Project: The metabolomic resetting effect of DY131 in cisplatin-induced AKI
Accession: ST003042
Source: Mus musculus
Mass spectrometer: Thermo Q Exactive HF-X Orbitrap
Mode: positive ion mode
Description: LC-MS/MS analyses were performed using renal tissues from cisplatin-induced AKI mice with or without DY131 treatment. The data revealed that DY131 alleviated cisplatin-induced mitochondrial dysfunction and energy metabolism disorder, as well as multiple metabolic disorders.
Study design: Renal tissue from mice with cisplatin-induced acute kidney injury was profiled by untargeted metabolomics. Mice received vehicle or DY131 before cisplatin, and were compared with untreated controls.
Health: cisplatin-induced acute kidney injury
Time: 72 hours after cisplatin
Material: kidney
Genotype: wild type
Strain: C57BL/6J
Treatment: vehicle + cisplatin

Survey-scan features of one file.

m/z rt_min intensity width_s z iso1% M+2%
192.1 8.88 1.2e4 17 - - -
288.3 8.89 2.0e5 7 - - -
161.1 8.89 4.5e4 6 - - -
284.2 8.91 2.3e4 30 - - -
344.2 8.91 2.1e4 17 - - -
255.1 8.91 1.3e4 10 - - -
191.1 8.92 1.2e5 9 - - -
301.2 8.92 6.3e4 5 - - -
294.2 8.92 2.3e4 29 - - -
183.1 8.92 1.9e4 100 - - -
179.1 8.92 1.6e4 16 - - -
508.0 8.92 1.6e4 7 - - -
225.2 8.94 8.6e4 8 - - -
320.2 8.94 3.2e4 11 - - -
325.2 8.94 2.7e4 18 - - -
299.2 8.94 1.9e4 22 - - -
281.1 8.94 1.6e4 9 - - -
879.1 8.95 1.3e4 5 - - -
190.2 8.97 2.9e5 3 - - -
976.3 8.97 7.7e4 3 - - -
976.2 8.97 5.8e4 4 - - -
976.4 8.97 5.2e4 7 - - -
878.8 8.97 4.3e4 6 - - -
289.2 8.97 4.0e4 4 1 27 -
799.0 8.97 3.2e4 7 - - -
280.2 8.97 2.6e4 30 - - -
399.1 8.97 1.7e4 23 - - -
891.7 8.97 1.6e4 6 - - -
324.1 8.97 1.4e4 8 - - -
878.6 8.99 4.8e4 6 - - -
177.1 8.99 2.9e4 44 - - -
91.1 8.99 2.4e4 103 - - -
195.1 8.99 1.9e4 6 - - -
240.1 9.00 1.0e5 5 - - -
237.2 9.00 7.5e4 40 - - -
891.3 9.00 2.8e4 7 - - -
210.2 9.00 2.0e4 21 - - -
178.1 9.00 1.9e4 22 - - -
218.1 9.02 9.5e4 4 - - -
364.2 9.02 4.4e4 5 - - -
207.1 9.02 2.5e4 18 - - -
188.4 9.02 2.2e4 8 - - -
899.2 9.02 1.9e4 6 - - -
254.1 9.02 1.8e4 10 - - -
990.3 9.02 1.8e4 8 - - -
356.2 9.02 1.7e4 25 - - -
251.1 9.02 1.2e4 16 - - -
216.1 9.02 1.1e4 5 - - -
209.2 9.03 6.5e4 15 - - -
200.1 9.03 4.7e4 84 - - -
292.1 9.03 1.9e4 15 - - -
165.0 9.05 2.3e5 22 - - -
434.7 9.05 4.1e4 4 - - -
214.1 9.05 1.2e4 14 - - -
276.0 9.05 9.7e3 15 - - -
196.1 9.06 1.2e4 29 - - -
195.1 9.08 2.3e4 6 - - -
254.1 9.08 1.7e4 25 - - -
491.8 9.10 5.9e4 3 - - -
182.1 9.10 4.0e4 115 - - -
266.1 9.10 2.3e4 63 - - -
270.1 9.10 1.6e4 101 - - -
433.3 9.10 1.2e4 18 - - -
196.1 9.10 1.1e4 9 - - -
199.0 9.11 3.5e4 19 - - -
427.7 9.11 2.3e4 4 - - -
305.1 9.11 1.7e4 29 - - -
428.3 9.11 1.6e4 6 - - -
340.0 9.11 1.5e4 22 - - -
290.1 9.11 1.4e4 25 - - -
165.0 9.13 2.4e5 8 - - -
225.2 9.13 1.1e5 9 - - -
152.1 9.13 1.0e5 185 - - -
256.3 9.13 2.9e4 7 - - -
308.2 9.13 2.8e4 81 - - -
325.2 9.13 2.7e4 5 - - -
202.1 9.13 2.6e4 83 - - -
323.2 9.13 2.4e4 8 - - -
244.2 9.13 1.9e4 21 - - -
351.2 9.13 1.6e4 17 - - -
262.9 9.13 1.5e4 17 - - -
276.1 9.13 1.0e4 25 - - -
337.1 9.14 6.9e4 100 - - -
193.1 9.14 6.3e4 7 - - -
198.0 9.14 3.9e4 81 - - -
117.1 9.14 3.3e4 9 - - -
221.1 9.14 2.4e4 74 - - -
346.1 9.14 2.1e4 41 - - -
279.0 9.14 1.9e4 6 - - -
297.9 9.14 1.4e4 17 - - -
307.2 9.14 1.3e4 13 - - -
81.0 9.14 1.1e4 32 - - -
179.1 9.16 7.9e4 4 - - -
236.1 9.16 7.6e4 44 - - -
289.3 9.16 4.6e4 7 - - -
214.6 9.16 4.5e4 6 - - -
322.2 9.16 2.4e4 38 - - -
177.1 9.16 2.2e4 6 - - -
857.5 9.16 1.2e4 4 - - -
263.0 9.16 1.1e4 18 - - -
310.2 9.18 8.9e4 106 1 23 -
195.1 9.18 2.8e4 7 - - -
278.1 9.18 2.0e4 62 - - -
292.2 9.18 1.9e4 26 - - -
178.1 9.18 1.8e4 51 - - -
267.1 9.18 1.3e4 25 - - -
164.1 9.18 1.2e4 37 - - -
370.1 9.18 1.2e4 15 - - -
215.1 9.18 1.0e4 17 - - -
186.1 9.19 7.1e4 6 - - -
357.2 9.21 4.2e5 7 1 20 -
179.1 9.21 1.1e5 4 - - -
179.6 9.21 2.3e4 9 - - -
199.1 9.22 1.2e5 7 - - -
209.2 9.22 6.9e4 10 - - -
158.6 9.22 2.6e4 4 - - -
408.2 9.22 2.4e4 80 - - -
300.9 9.22 2.2e4 31 - - -
199.6 9.22 2.0e4 8 - - -
426.0 9.22 1.2e4 33 - - -
80.0 9.24 4.0e4 79 - - -
323.2 9.24 1.7e4 6 - - -
420.3 9.24 1.4e4 36 - - -
282.2 9.24 1.1e4 10 - - -
298.2 9.26 2.8e4 9 - - -
432.2 9.26 1.0e4 38 - - -
537.2 9.26 7.6e3 11 - - -
225.2 9.27 9.3e4 23 - - -
239.1 9.27 8.0e4 80 - - -
195.1 9.27 2.7e4 12 - - -
177.1 9.27 2.3e4 7 - - -
251.1 9.27 1.2e4 17 - - -
196.0 9.27 1.0e4 48 - - -
297.1 9.27 9.1e3 8 - - -
457.2 9.27 5.6e3 7 - - -
369.2 9.29 3.7e5 7 1 19 -
185.1 9.29 9.1e4 9 - - -
325.2 9.29 2.8e4 12 - - -
210.2 9.29 1.7e4 10 - - -
185.6 9.29 1.5e4 5 - - -
236.1 9.30 7.8e4 7 - - -
159.1 9.30 5.3e4 79 - - -
297.2 9.30 8.9e3 6 - - -
201.1 9.30 8.1e3 12 - - -
151.6 9.32 2.1e5 8 - - -
338.1 9.32 8.4e3 20 - - -
177.1 9.34 2.3e4 5 - - -
215.1 9.35 8.0e3 6 - - -
213.6 9.37 1.7e4 6 - - -
210.2 9.38 2.1e4 10 - - -
427.1 9.38 9.5e3 20 - - -
237.2 9.40 6.4e4 7 - - -
298.2 9.40 1.6e4 6 - - -
177.1 9.42 2.6e4 4 - - -
244.2 9.42 1.5e4 21 - - -
192.1 9.42 7.1e3 11 - - -
402.1 9.42 6.2e3 10 - - -
121.1 9.43 1.4e4 15 - - -
297.1 9.43 7.6e3 10 - - -
179.1 9.45 1.8e4 15 - - -
294.2 9.46 1.7e4 24 - - -
322.2 9.46 1.7e4 13 - - -
279.1 9.48 1.1e4 15 - - -
195.1 9.50 2.8e4 13 - - -
323.2 9.50 1.9e4 38 - - -
325.2 9.51 2.6e4 4 - - -
433.3 9.51 1.0e4 43 - - -
265.1 9.53 1.4e4 23 - - -
307.2 9.53 1.0e4 31 - - -
290.1 9.53 9.7e3 28 - - -
251.1 9.53 9.6e3 19 - - -
209.2 9.54 8.2e4 19 1 22 -
212.2 9.54 5.9e4 97 - - -
220.1 9.54 9.5e3 7 - - -
74.1 9.56 5.8e4 83 - - -
340.0 9.56 1.1e4 15 - - -
215.1 9.56 1.0e4 9 - - -
193.1 9.56 1.0e4 18 - - -
240.1 9.56 1.0e4 36 - - -
276.1 9.56 9.1e3 22 - - -
304.1 9.56 6.9e3 4 - - -
206.2 9.58 3.5e5 11 - - -
206.7 9.58 8.5e4 10 - - -
236.1 9.58 7.4e4 9 - - -
237.2 9.58 7.2e4 7 - - -
72.1 9.58 1.4e4 27 - - -
345.0 9.58 1.0e4 8 - - -
234.1 9.58 7.5e3 8 - - -
281.1 9.59 1.6e4 23 - - -
216.1 9.59 9.7e3 49 - - -
325.2 9.61 2.8e4 9 - - -
235.2 9.61 9.0e3 15 - - -
75.0 9.61 7.0e3 13 - - -
236.1 9.62 7.3e4 33 - - -
537.2 9.62 7.9e3 13 - - -
610.2 9.64 9.5e3 12 - - -
349.1 9.64 7.5e3 19 - - -
76.1 9.66 8.2e3 22 - - -
215.1 9.67 9.8e3 4 - - -
237.2 9.69 7.9e4 7 - - -
